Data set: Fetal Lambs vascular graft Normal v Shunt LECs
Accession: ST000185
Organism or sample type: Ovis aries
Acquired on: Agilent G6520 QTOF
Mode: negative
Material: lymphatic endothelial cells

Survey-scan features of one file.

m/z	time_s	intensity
280.234	15	1.7e3
249.012	19	7.9e3
199.169	26	1.8e3
192.994	34	2.5e3
194.883	35	1.9e3
265.148	37	2.2e3
305.218	38	2.0e3
254.900	42	1.7e3
187.009	43	1.9e3
302.987	46	2.8e3
121.035	48	1.7e3
276.949	49	1.7e3
192.884	51	1.6e3
193.033	54	2.4e3
302.989	56	2.7e3
194.882	58	2.0e3
235.033	59	3.0e3
193.029	62	2.5e3
202.987	65	1.8e3
305.218	67	2.0e3
199.170	72	1.9e3
243.967	73	1.7e3
996.011	86	7.8e3
1031.979	86	2.5e3
265.148	86	2.0e3
410.855	86	1.8e3
244.966	88	4.6e3
216.925	88	1.7e3
282.251	89	2.3e3
227.200	89	2.0e3
240.969	90	1.0e4
179.013	90	3.6e3
201.025	91	6.1e3
151.055	91	5.1e3
179.015	91	3.5e3
263.036	91	3.2e3
291.199	91	2.0e3
194.883	91	1.8e3
284.266	91	1.7e3
436.860	91	1.7e3
